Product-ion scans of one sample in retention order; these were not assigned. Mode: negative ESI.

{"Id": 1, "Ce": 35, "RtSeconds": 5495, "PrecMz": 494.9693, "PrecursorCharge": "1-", "peaks": {"255.1990": 5, "431.0710": 100}}

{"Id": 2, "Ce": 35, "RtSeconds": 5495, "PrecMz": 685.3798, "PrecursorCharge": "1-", "peaks": {"246.1862": 3, "253.1188": 4, "277.2944": 100, "342.7029": 3, "457.1487": 3, "513.1968": 53, "517.4310": 4, "601.4152": 3, "621.0418": 37, "624.3297": 4, "628.6412": 3, "639.1788": 22, "640.9819": 5, "667.4703": 3}}

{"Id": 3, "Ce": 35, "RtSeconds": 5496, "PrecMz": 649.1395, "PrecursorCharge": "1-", "peaks": {"297.3619": 2, "378.2742": 2, "503.5656": 4, "513.0789": 2, "515.3178": 2, "563.3399": 3, "573.3924": 2, "602.7980": 6, "605.3345": 100, "613.5872": 2, "630.9744": 9, "631.6812": 4}}

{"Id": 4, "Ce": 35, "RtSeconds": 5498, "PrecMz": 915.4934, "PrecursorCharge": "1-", "peaks": {"277.0960": 43, "607.3826": 70, "636.2552": 19, "719.2458": 18, "790.9114": 20, "830.7186": 32, "843.7997": 18, "847.5131": 100, "854.0833": 72, "861.2447": 34, "876.8074": 75, "879.5141": 45, "897.0329": 34, "897.7673": 32}}

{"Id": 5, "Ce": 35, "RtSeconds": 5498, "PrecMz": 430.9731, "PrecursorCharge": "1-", "peaks": {"144.9906": 3, "169.0798": 58, "219.1295": 6, "231.1045": 10, "269.2319": 5, "281.0045": 100, "359.1357": 2, "384.2231": 4, "384.8450": 4, "386.4315": 2, "411.1054": 3, "412.3455": 6, "413.3437": 5, "429.4210": 2}}

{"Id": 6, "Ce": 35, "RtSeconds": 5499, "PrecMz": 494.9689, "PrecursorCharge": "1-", "peaks": {"255.2862": 5, "431.0522": 100}}

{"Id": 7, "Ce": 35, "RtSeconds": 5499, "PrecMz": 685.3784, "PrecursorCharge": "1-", "peaks": {"343.1801": 14, "361.2668": 7, "479.2828": 8, "513.1674": 100, "590.0464": 9, "620.5007": 24, "621.1364": 76, "639.0489": 33, "641.1277": 8, "653.4619": 10, "655.1408": 12, "663.0026": 8, "667.0123": 40, "667.6172": 11}}

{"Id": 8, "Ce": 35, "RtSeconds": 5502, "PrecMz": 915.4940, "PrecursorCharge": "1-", "peaks": {"263.2800": 45, "293.1755": 58, "566.4616": 100, "643.9141": 29, "648.9606": 31, "672.6343": 33, "699.4302": 35, "747.9130": 74, "769.4449": 33, "831.7258": 69, "851.3282": 57, "869.7100": 61, "896.8524": 74, "897.7559": 96}}

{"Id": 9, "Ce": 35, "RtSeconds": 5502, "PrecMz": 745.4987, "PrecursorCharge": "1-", "peaks": {"255.3186": 100, "279.3265": 98, "391.4333": 11, "415.2773": 38, "465.3882": 9, "483.6991": 8, "489.3994": 17, "507.4448": 15, "593.5812": 2, "605.4032": 3, "681.0140": 17, "696.2018": 2, "701.8465": 3}}

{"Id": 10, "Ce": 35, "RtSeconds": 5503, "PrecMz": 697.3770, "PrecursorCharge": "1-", "peaks": {"235.1742": 3, "277.3345": 100, "375.4142": 6, "409.2039": 3, "433.4789": 3, "499.6978": 4, "513.0981": 62, "563.2363": 3, "577.8524": 2, "628.6650": 2, "633.5135": 9, "637.7244": 6, "651.0568": 29, "679.4742": 8}}

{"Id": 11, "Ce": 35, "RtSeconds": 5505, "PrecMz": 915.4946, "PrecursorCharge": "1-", "peaks": {"261.7884": 8, "396.8656": 9, "542.7704": 9, "564.9601": 11, "587.6371": 20, "646.9825": 37, "755.5202": 16, "787.0082": 8, "819.6405": 16, "847.9885": 15, "879.5204": 20, "897.3238": 100, "898.0682": 16, "898.9690": 12}}

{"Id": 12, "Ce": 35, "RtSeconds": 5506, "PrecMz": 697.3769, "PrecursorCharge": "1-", "peaks": {"253.2360": 10, "277.3402": 100, "291.2677": 5, "319.2807": 4, "375.2266": 4, "377.6556": 3, "409.1562": 3, "513.1035": 46, "515.4258": 9, "593.2714": 4, "609.6730": 4, "633.5231": 5, "651.1593": 24, "679.3237": 10}}

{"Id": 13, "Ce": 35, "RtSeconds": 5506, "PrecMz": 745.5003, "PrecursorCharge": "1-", "peaks": {"255.2970": 100, "278.7455": 6, "385.3049": 2, "415.2663": 23, "465.4053": 20, "483.4693": 12, "489.2323": 17, "507.2560": 14, "543.8356": 3, "556.5430": 2, "681.1070": 15, "699.3193": 2, "703.8109": 4}}

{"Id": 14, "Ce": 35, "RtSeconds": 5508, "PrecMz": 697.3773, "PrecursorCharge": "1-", "peaks": {"253.1082": 9, "277.2903": 100, "291.3412": 3, "375.3840": 4, "391.4347": 4, "397.1898": 3, "409.3535": 5, "499.8621": 6, "512.7534": 4, "513.3661": 30, "557.5403": 10, "650.5325": 8, "651.1575": 36, "679.2994": 20}}

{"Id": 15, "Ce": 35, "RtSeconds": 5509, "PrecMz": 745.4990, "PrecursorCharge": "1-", "peaks": {"279.3161": 100, "391.3855": 2, "415.2386": 17, "465.4658": 3, "483.3967": 7, "489.3202": 18, "507.3481": 15, "663.4338": 2, "681.1974": 22, "727.9204": 3}}

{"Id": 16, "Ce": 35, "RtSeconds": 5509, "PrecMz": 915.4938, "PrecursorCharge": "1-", "peaks": {"556.0468": 9, "610.5004": 49, "643.4166": 9, "732.3954": 6, "757.7247": 14, "870.0765": 100, "880.8490": 19, "888.5458": 23, "897.1673": 5, "897.8950": 12, "898.7280": 19}}

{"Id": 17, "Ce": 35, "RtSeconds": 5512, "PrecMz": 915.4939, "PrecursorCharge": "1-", "peaks": {"402.2750": 29, "566.5558": 47, "586.9559": 36, "601.2256": 63, "606.4291": 51, "623.6067": 51, "631.3537": 49, "635.5501": 26, "707.9429": 34, "810.5551": 94, "812.8472": 46, "870.4151": 47, "880.4160": 100, "898.3893": 40}}

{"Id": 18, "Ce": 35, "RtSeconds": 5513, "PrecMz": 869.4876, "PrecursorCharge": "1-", "peaks": {"277.2521": 34, "379.1818": 61, "397.2605": 61, "415.4745": 15, "538.3093": 18, "591.3437": 93, "597.3649": 13, "609.3239": 100, "657.2408": 65, "675.2873": 69, "764.9036": 13, "772.6169": 14, "823.4539": 18, "852.2569": 38}}

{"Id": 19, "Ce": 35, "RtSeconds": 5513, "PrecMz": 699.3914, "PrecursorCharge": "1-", "peaks": {"249.3037": 53, "291.1253": 6, "405.3122": 7, "423.4340": 14, "445.2540": 6, "535.3699": 14, "553.6198": 100, "559.5485": 6, "601.4018": 6, "625.2896": 7, "627.4349": 6, "653.1404": 16, "680.6114": 24, "681.5004": 17}}

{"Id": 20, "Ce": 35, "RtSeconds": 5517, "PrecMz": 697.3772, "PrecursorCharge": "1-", "peaks": {"234.8647": 6, "249.2485": 37, "277.2443": 10, "278.2395": 15, "291.0715": 15, "405.3578": 6, "447.7488": 6, "463.2946": 6, "467.4003": 6, "553.5800": 100, "639.8428": 6, "655.6249": 7, "681.4903": 34, "683.2226": 6}}

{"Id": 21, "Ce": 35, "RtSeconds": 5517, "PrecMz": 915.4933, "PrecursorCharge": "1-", "peaks": {"361.0981": 23, "445.1946": 36, "532.1241": 30, "557.3839": 30, "574.4301": 18, "663.5919": 11, "710.7217": 13, "770.2687": 24, "781.4434": 49, "812.7106": 21, "870.0443": 27, "872.5663": 54, "898.8780": 100, "901.9922": 23}}

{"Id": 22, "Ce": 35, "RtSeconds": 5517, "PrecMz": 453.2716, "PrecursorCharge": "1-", "peaks": {"407.3592": 100, "435.0958": 5}}

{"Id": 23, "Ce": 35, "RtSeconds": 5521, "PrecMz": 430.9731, "peaks": {"145.0944": 21, "168.9876": 56, "206.9766": 5, "231.0920": 13, "271.2960": 6, "280.9908": 100, "313.8723": 5, "339.2803": 7, "341.2117": 8, "385.1128": 10, "386.8271": 7, "403.3284": 7, "412.4729": 26, "413.3261": 13}}

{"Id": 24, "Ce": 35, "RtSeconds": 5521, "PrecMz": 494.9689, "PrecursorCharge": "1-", "peaks": {"431.0679": 100, "477.0474": 2}}

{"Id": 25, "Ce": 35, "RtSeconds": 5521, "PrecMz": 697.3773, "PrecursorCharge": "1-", "peaks": {"249.2451": 17, "329.2765": 4, "405.3508": 4, "423.4144": 3, "467.2557": 3, "535.2081": 3, "538.7510": 3, "553.5300": 100, "581.7737": 3, "652.7632": 8, "653.4292": 12, "666.9567": 4, "671.4055": 5, "681.3767": 5}}

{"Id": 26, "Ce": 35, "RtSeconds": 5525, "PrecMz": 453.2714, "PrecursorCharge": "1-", "peaks": {"407.3370": 100, "435.2070": 5}}

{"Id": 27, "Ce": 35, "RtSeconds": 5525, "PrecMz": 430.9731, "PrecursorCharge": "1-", "peaks": {"144.9996": 38, "168.9836": 97, "230.9571": 16, "269.1877": 35, "281.0616": 100, "282.1251": 9, "339.3144": 20, "369.8633": 19, "385.2290": 27, "395.3483": 20, "401.3254": 13, "411.1699": 14, "413.4056": 18, "415.1324": 28}}

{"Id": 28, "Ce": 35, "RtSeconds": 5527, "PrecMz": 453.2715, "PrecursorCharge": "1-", "peaks": {"407.4192": 100, "435.1702": 4}}

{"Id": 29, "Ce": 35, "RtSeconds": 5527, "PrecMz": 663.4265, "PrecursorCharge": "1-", "peaks": {"359.1973": 16, "403.3870": 15, "421.3136": 43, "501.2407": 32, "506.4423": 14, "523.3384": 44, "541.4494": 93, "559.2623": 100, "571.3744": 21, "599.2641": 47, "605.4651": 16, "616.7141": 74, "617.4452": 88, "635.7823": 18}}

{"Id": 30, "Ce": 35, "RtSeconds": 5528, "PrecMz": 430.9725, "peaks": {"144.9387": 20, "168.9626": 92, "219.0411": 16, "231.0847": 18, "268.8738": 32, "281.0417": 100, "339.6555": 11, "373.3540": 10, "384.9096": 64, "386.7099": 27, "389.2778": 11, "395.1966": 14, "412.6549": 26, "413.3910": 58}}

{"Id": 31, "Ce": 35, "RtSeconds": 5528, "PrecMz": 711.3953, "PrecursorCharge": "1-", "peaks": {"249.2184": 7, "253.3037": 6, "387.3157": 4, "401.3397": 8, "417.2417": 5, "545.3911": 4, "604.9785": 7, "635.4667": 5, "647.4235": 4, "664.7487": 18, "665.4356": 100, "667.3959": 7, "675.4470": 9, "693.0962": 20}}

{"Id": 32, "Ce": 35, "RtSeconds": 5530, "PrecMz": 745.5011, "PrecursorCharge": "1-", "peaks": {"255.2858": 100, "391.3083": 10, "415.1777": 17, "465.4552": 7, "483.5043": 7, "489.2451": 17, "507.3848": 17, "589.2324": 2, "611.0692": 3, "681.1204": 26, "698.7319": 3, "699.5489": 3, "713.4009": 3, "727.4637": 3}}

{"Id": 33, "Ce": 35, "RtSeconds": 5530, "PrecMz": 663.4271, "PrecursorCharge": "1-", "peaks": {"445.4276": 5, "475.3033": 17, "483.6982": 28, "523.5067": 10, "541.4496": 29, "559.2802": 64, "561.4156": 8, "595.5648": 6, "599.3156": 91, "600.0087": 8, "617.3759": 100, "619.6247": 5, "628.0283": 6, "645.5081": 39}}

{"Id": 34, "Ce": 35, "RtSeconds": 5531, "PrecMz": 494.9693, "peaks": {"255.3204": 3, "431.1497": 100}}

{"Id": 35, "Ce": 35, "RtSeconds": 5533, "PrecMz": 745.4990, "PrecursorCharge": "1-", "peaks": {"255.3228": 100, "391.2683": 11, "415.3785": 20, "465.3091": 10, "483.4258": 5, "489.3492": 14, "507.4138": 27, "537.7550": 5, "580.5481": 4, "641.6605": 3, "681.1899": 23, "699.5390": 3, "701.5585": 7, "727.6699": 4}}

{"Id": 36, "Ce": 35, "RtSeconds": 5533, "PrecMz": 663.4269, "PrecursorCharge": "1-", "peaks": {"337.3740": 6, "389.3147": 11, "483.4087": 19, "501.4866": 6, "521.3683": 6, "523.1971": 6, "541.5299": 39, "559.0612": 22, "559.6878": 14, "581.5985": 8, "599.4668": 35, "617.3015": 100, "631.3443": 6, "645.4510": 24}}

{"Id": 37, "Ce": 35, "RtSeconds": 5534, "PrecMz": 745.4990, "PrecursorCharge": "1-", "peaks": {"279.2730": 100, "280.3224": 45, "281.1487": 4, "391.2385": 11, "415.2371": 16, "416.4860": 28, "466.5692": 7, "484.0138": 7, "489.4288": 11, "490.5312": 9, "507.2733": 4, "508.4251": 12, "686.8323": 5, "702.2405": 7}}

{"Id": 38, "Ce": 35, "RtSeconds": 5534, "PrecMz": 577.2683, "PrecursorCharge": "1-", "peaks": {"225.0475": 100, "243.1125": 19, "295.1230": 6, "299.1552": 53, "313.1837": 5, "393.2570": 6, "408.0469": 5, "450.7750": 6, "520.8126": 11, "521.9628": 5, "523.4212": 7, "530.9713": 6, "533.7173": 7, "541.6558": 7}}

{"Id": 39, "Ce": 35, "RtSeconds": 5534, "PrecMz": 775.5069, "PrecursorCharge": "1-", "peaks": {"287.1959": 12, "345.3919": 4, "413.4395": 45, "415.4163": 3, "431.3529": 29, "487.3638": 90, "489.3978": 5, "505.4088": 100, "507.4252": 3, "539.3764": 5, "557.3222": 2, "729.6085": 9, "731.5064": 5, "757.8583": 3}}

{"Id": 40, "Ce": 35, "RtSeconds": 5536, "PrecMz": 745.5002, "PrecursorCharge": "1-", "peaks": {"391.1725": 26, "403.3408": 7, "415.2568": 52, "465.4956": 21, "483.4908": 23, "489.3253": 55, "507.2935": 65, "509.3783": 3, "613.1556": 6, "659.0394": 4, "681.0112": 100, "701.7233": 11, "709.3571": 7, "727.4333": 32}}

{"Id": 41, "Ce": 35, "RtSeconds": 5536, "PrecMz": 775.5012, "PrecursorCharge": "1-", "peaks": {"291.1459": 3, "381.3383": 2, "413.4854": 55, "431.4344": 30, "487.4442": 94, "489.4630": 3, "505.4359": 100, "507.3572": 2, "539.4398": 2, "701.2379": 3, "729.8377": 6, "739.6446": 4, "757.3055": 6}}

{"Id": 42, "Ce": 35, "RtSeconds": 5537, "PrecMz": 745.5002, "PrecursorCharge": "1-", "peaks": {"256.2636": 29, "279.2757": 100, "280.3337": 37, "415.2891": 24, "416.2959": 14, "465.2685": 14, "466.2173": 7, "483.3754": 8, "484.4907": 12, "489.3442": 8, "507.3870": 21, "508.4193": 11, "700.3953": 7, "722.4315": 10}}

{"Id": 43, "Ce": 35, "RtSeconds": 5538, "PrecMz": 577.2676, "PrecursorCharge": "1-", "peaks": {"165.0995": 8, "224.9894": 100, "243.1760": 17, "277.2853": 30, "278.7437": 6, "299.0468": 69, "317.1526": 8, "476.4300": 7, "487.5512": 7, "493.8614": 6, "531.0634": 12, "532.8350": 12, "558.7764": 11, "559.5515": 15}}

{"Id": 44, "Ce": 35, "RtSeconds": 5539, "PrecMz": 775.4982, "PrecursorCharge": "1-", "peaks": {"267.2687": 2, "285.0769": 3, "287.3066": 10, "325.6739": 3, "413.4174": 44, "431.4130": 33, "433.4321": 7, "465.4783": 4, "487.4208": 91, "505.3577": 100, "507.4426": 3, "683.8011": 4, "729.6428": 5, "757.3386": 4}}

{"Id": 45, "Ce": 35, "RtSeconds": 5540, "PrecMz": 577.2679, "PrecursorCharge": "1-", "peaks": {"206.9965": 18, "224.9756": 100, "242.9626": 12, "277.2504": 19, "293.2205": 6, "299.2186": 32, "357.0341": 5, "461.2936": 8, "505.2980": 8, "520.9273": 14, "531.0718": 24, "541.1865": 9, "548.5041": 5, "559.4188": 14}}

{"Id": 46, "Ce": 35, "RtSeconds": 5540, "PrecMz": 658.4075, "peaks": {"201.1704": 100, "277.2979": 92, "299.3008": 3, "413.3716": 10, "432.1947": 3, "437.4388": 3, "456.5341": 4, "474.2961": 34, "492.3691": 8, "572.6456": 4, "610.8685": 8, "611.9090": 4, "614.9120": 8, "639.9756": 4}}

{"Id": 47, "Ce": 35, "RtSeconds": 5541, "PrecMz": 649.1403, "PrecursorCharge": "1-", "peaks": {"201.1039": 5, "337.1086": 4, "395.2005": 8, "405.3630": 6, "417.0092": 5, "513.2743": 6, "532.2499": 4, "564.9084": 4, "574.6765": 3, "594.4697": 4, "602.9869": 5, "605.2674": 100, "630.4738": 4, "631.5016": 16}}

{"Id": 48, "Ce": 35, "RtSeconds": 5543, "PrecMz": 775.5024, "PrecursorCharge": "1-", "peaks": {"287.2971": 10, "329.1811": 3, "345.2229": 5, "413.3995": 67, "431.4333": 33, "463.2406": 4, "487.4487": 100, "489.4161": 3, "505.4127": 96, "615.4379": 2, "757.7697": 2}}

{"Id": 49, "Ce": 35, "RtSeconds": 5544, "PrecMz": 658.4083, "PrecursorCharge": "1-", "peaks": {"201.1102": 100, "277.2628": 72, "324.2105": 3, "398.3534": 7, "410.8864": 4, "456.4515": 10, "472.4224": 6, "474.3815": 35, "475.5663": 5, "612.2277": 14, "615.2462": 3, "625.7869": 11, "640.2592": 6, "643.4939": 4}}

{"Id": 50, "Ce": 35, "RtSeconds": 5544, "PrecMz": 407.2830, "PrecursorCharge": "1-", "peaks": {"343.3313": 7, "389.3636": 100}}

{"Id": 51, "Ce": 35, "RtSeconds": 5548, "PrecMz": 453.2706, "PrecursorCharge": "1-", "peaks": {"407.3713": 100, "434.9991": 4}}

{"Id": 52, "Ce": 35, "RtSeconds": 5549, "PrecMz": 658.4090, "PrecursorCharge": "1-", "peaks": {"201.2052": 57, "277.2491": 100, "332.0034": 3, "374.0187": 3, "380.4445": 9, "398.2854": 4, "402.9819": 3, "456.1418": 4, "474.2462": 44, "573.9639": 5, "584.1458": 4, "612.4250": 4, "636.2790": 8, "641.5395": 6}}

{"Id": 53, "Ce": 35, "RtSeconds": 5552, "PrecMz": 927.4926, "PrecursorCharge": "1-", "peaks": {"447.1453": 8, "502.5026": 7, "517.7499": 14, "596.4643": 9, "609.2933": 8, "615.8932": 7, "692.7292": 15, "842.4650": 9, "843.8425": 24, "857.8027": 22, "863.2066": 100, "881.5511": 14, "882.8155": 14, "909.1548": 32}}

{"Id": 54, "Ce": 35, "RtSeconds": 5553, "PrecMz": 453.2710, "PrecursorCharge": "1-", "peaks": {"407.3619": 100, "435.1432": 5}}

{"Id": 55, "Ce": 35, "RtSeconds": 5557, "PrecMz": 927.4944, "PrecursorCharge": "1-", "peaks": {"475.7374": 7, "605.7953": 5, "619.3375": 10, "726.6411": 4, "763.8145": 4, "804.1799": 4, "842.3163": 13, "863.0358": 100, "882.6047": 20, "883.6315": 22, "909.1397": 39, "909.9954": 28}}

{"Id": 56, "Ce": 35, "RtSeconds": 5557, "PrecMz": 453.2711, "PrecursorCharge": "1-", "peaks": {"407.3445": 100, "435.0575": 6}}

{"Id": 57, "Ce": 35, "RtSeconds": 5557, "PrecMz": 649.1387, "peaks": {"209.0859": 4, "327.2429": 10, "497.2880": 7, "553.3030": 9, "565.4860": 4, "594.5834": 6, "603.3989": 8, "605.3272": 100, "612.3841": 6, "613.5804": 6, "621.5208": 12, "630.6221": 38, "631.6457": 13, "633.6312": 4}}

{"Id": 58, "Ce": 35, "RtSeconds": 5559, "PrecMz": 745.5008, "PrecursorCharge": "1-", "peaks": {"255.2947": 51, "279.2938": 100, "391.3739": 13, "415.2567": 22, "465.3904": 6, "483.4304": 10, "489.3739": 16, "507.4019": 17, "613.3648": 5, "681.1168": 27, "697.5018": 3, "699.0358": 4, "703.4514": 3}}

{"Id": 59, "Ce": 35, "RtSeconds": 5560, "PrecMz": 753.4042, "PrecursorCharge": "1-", "peaks": {"253.2763": 5, "256.2183": 2, "277.2549": 49, "429.2898": 6, "480.4195": 8, "500.1374": 2, "513.2864": 13, "581.4321": 2, "689.3315": 18, "689.9578": 2, "707.5337": 100}}

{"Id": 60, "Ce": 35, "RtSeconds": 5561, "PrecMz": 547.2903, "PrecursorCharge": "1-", "peaks": {"230.8414": 21, "257.0504": 17, "277.3269": 27, "279.2802": 14, "315.1208": 27, "346.9393": 15, "425.1069": 18, "449.1405": 28, "474.6982": 40, "487.4022": 56, "501.5342": 37, "503.5007": 100, "529.4657": 31, "531.4371": 25}}

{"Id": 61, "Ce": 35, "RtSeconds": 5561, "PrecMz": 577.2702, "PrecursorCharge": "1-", "peaks": {"165.0694": 6, "207.0789": 8, "225.0408": 100, "243.2702": 5, "277.2736": 6, "295.2599": 5, "299.1371": 40, "386.9062": 5, "427.5170": 6, "477.3281": 7, "491.3258": 9, "504.5081": 6, "521.8616": 6, "559.2782": 29}}

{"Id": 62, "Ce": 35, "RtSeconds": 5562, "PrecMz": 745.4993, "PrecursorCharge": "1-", "peaks": {"255.2968": 88, "279.2428": 100, "391.1364": 5, "415.2175": 28, "483.3745": 9, "489.3972": 9, "507.4771": 9, "613.5412": 2, "680.9586": 17, "699.1946": 3, "700.0345": 2, "701.4695": 2, "707.6448": 3}}

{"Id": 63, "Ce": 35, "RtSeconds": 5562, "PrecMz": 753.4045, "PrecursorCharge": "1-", "peaks": {"255.3139": 4, "257.0439": 3, "277.2282": 44, "429.3844": 4, "447.2672": 6, "480.4734": 7, "513.4128": 5, "689.2759": 3, "707.5286": 100, "710.1021": 2, "735.8402": 2}}

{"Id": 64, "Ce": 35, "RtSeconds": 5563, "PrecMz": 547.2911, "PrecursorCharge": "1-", "peaks": {"173.0610": 43, "249.3071": 43, "419.3708": 98, "467.2004": 88, "472.8708": 40, "485.1767": 31, "501.5339": 72, "502.3256": 37, "503.5676": 100, "512.1647": 59, "517.4823": 38, "529.4378": 81, "530.3405": 99, "532.3882": 68}}

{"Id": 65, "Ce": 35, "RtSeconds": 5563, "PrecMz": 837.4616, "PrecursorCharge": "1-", "peaks": {"249.2652": 53, "305.2546": 24, "323.2383": 24, "538.3694": 17, "541.4070": 69, "559.6304": 18, "755.6507": 22, "774.3187": 29, "777.5704": 20, "779.2137": 23, "790.6115": 100, "791.5773": 88, "819.7758": 31, "828.7979": 18}}

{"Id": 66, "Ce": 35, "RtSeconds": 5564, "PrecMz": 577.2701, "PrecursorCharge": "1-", "peaks": {"164.8954": 8, "183.1520": 8, "225.0571": 100, "243.1229": 25, "265.2849": 8, "277.3320": 24, "299.1088": 84, "317.0526": 17, "329.3391": 17, "365.6583": 8, "516.2639": 13, "541.2701": 16, "549.2088": 11, "559.2390": 13}}

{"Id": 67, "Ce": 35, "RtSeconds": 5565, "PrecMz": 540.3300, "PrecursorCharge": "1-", "peaks": {"480.3583": 100}}

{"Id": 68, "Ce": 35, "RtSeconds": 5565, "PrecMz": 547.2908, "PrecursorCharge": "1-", "peaks": {"210.0582": 20, "237.9376": 14, "249.2673": 89, "291.2178": 31, "315.3141": 36, "367.1800": 36, "463.3338": 18, "472.2096": 43, "488.3222": 14, "501.3104": 85, "503.4852": 100, "511.4852": 19, "529.6852": 63, "531.7924": 27}}

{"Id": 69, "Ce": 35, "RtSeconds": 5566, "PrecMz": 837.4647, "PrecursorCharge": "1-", "peaks": {"323.1761": 24, "515.3967": 4, "559.2657": 19, "566.6255": 8, "655.4457": 9, "670.9825": 6, "758.1586": 5, "772.6696": 12, "773.5440": 7, "791.4354": 100, "793.4108": 4, "801.2257": 9, "818.3049": 4, "818.9667": 6}}

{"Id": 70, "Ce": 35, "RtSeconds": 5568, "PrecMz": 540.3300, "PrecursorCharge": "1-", "peaks": {"480.3864": 100}}

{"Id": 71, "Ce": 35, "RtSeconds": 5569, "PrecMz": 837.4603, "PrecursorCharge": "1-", "peaks": {"249.2528": 27, "323.3171": 20, "370.7949": 12, "407.4312": 21, "485.1323": 15, "501.4287": 10, "541.4999": 12, "683.4803": 23, "738.8373": 16, "749.4697": 15, "773.3147": 19, "790.8107": 100, "791.6603": 61, "818.7239": 40}}

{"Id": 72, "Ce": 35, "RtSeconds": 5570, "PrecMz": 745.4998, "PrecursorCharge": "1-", "peaks": {"255.2953": 100, "256.3189": 38, "279.2137": 83, "280.3348": 49, "415.1963": 33, "416.4546": 5, "489.4090": 8, "507.4436": 18, "508.3539": 6, "672.6545": 5, "682.2745": 4, "683.3332": 6, "700.3384": 6, "728.6888": 7}}

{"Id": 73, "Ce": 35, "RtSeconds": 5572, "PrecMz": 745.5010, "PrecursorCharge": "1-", "peaks": {"256.1980": 60, "279.2893": 100, "280.3159": 65, "391.2955": 7, "415.2435": 36, "416.4272": 13, "475.9821": 5, "486.3332": 5, "489.2872": 5, "500.3654": 14, "507.4791": 19, "508.5680": 24, "642.3708": 5, "682.0110": 9}}

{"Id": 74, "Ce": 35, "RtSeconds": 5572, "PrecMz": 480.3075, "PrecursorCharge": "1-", "peaks": {"242.0415": 3, "255.2557": 100}}

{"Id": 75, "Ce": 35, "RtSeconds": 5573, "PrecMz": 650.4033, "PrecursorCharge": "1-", "peaks": {"215.1626": 100, "216.1695": 21, "256.3062": 32, "373.3536": 5, "412.3362": 5, "452.3414": 28, "565.1177": 8, "597.2394": 4, "605.5668": 8, "622.5084": 17, "623.4979": 15, "633.4639": 10, "634.4551": 8, "636.3234": 4}}

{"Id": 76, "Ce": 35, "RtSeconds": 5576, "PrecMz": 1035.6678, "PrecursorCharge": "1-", "peaks": {"308.8568": 62, "703.6232": 100, "767.7039": 32, "846.0731": 60, "921.1165": 22, "952.5776": 76, "978.0607": 26, "979.2253": 73, "991.6057": 27}}

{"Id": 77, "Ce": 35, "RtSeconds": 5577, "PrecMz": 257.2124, "peaks": {"151.1604": 5, "172.9111": 16, "183.0763": 4, "187.0677": 4, "195.0967": 29, "197.1024": 29, "200.2305": 5, "211.1702": 91, "212.9499": 37, "221.1780": 7, "239.0134": 100, "241.1485": 10}}

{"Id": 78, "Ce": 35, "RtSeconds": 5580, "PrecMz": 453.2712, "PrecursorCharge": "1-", "peaks": {"407.3715": 100, "435.2754": 4}}

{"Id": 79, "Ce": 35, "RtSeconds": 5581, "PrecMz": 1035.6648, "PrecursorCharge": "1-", "peaks": {"416.3048": 21, "779.6851": 69, "881.3716": 57, "907.3386": 32, "919.7428": 73, "998.7891": 100, "1004.0039": 79, "1017.2379": 58}}

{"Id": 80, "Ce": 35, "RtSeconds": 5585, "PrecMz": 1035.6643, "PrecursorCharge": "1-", "peaks": {"376.3473": 55, "474.0335": 24, "484.3771": 40, "559.3569": 74, "675.7897": 33, "704.9180": 26, "791.3234": 54, "796.8644": 29, "874.3226": 100, "977.9841": 14, "992.3289": 36}}

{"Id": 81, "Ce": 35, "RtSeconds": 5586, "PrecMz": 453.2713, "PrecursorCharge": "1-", "peaks": {"407.4554": 100, "435.1373": 6}}

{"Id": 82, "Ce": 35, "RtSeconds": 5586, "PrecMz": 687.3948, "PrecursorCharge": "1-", "peaks": {"251.2252": 39, "381.3703": 2, "389.0980": 3, "407.4222": 8, "449.1838": 6, "487.2583": 8, "514.3605": 2, "560.4858": 3, "563.4400": 3, "603.5229": 3, "607.0166": 3, "640.5322": 3, "641.2542": 100, "669.5710": 3}}

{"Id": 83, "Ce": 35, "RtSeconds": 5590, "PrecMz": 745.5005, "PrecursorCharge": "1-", "peaks": {"255.2802": 75, "279.2890": 100, "391.1651": 12, "415.2642": 13, "465.4508": 2, "483.4438": 8, "489.4060": 18, "507.4542": 12, "680.9978": 17, "727.4283": 4}}

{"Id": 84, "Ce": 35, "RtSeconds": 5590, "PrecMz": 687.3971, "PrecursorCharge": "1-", "peaks": {"251.2807": 12, "407.3314": 6, "427.2503": 2, "487.3563": 8, "490.7090": 3, "551.4855": 2, "586.4746": 4, "601.4904": 2, "623.4456": 4, "626.6411": 3, "633.1101": 2, "641.2025": 100, "641.8649": 11, "669.5610": 5}}

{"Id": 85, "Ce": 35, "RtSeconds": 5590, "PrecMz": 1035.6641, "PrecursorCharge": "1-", "peaks": {"824.2379": 61, "829.5197": 92, "1008.1263": 24, "1013.8694": 54, "1016.5497": 100}}

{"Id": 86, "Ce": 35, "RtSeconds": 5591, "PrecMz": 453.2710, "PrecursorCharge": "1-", "peaks": {"407.3578": 100, "434.7327": 2}}

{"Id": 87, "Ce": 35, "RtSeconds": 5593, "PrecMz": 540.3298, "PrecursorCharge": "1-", "peaks": {"480.3611": 100}}

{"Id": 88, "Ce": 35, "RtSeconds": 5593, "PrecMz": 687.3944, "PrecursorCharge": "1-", "peaks": {"251.2621": 39, "389.2635": 4, "407.3049": 6, "433.0775": 2, "487.1808": 15, "626.4457": 6, "641.2024": 100, "641.9968": 6, "659.6335": 2, "669.4471": 8, "685.5172": 4}}

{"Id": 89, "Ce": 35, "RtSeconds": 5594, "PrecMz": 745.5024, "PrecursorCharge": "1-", "peaks": {"261.3182": 3, "279.3337": 100, "391.3688": 12, "415.2719": 23, "465.5336": 3, "483.5025": 7, "489.4100": 16, "495.6747": 2, "507.2991": 11, "507.9280": 2, "565.5366": 3, "681.1555": 35, "699.4947": 2}}

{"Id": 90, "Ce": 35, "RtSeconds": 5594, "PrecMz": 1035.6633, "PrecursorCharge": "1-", "peaks": {"465.2039": 46, "803.3130": 34, "918.4845": 84, "958.6699": 29, "964.0887": 100, "997.7305": 41}}

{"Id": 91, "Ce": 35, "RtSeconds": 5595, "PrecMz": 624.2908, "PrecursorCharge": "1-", "peaks": {"269.1512": 25, "311.2605": 61, "329.2016": 16, "396.3014": 16, "451.2843": 16, "480.3419": 28, "488.4689": 12, "493.5973": 21, "530.6686": 13, "540.2972": 100, "591.3781": 16, "605.7327": 61, "606.5121": 27, "610.1665": 20}}

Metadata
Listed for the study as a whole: Petroselinum crispum, blank sample
MS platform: LTQ-FT (Thermo Fisher Scientific)
Sample: organism: Petroselinum crispum; tissue: shoot; treatment: cultivation shelf grown
Project: LC-MS analysis of parsley
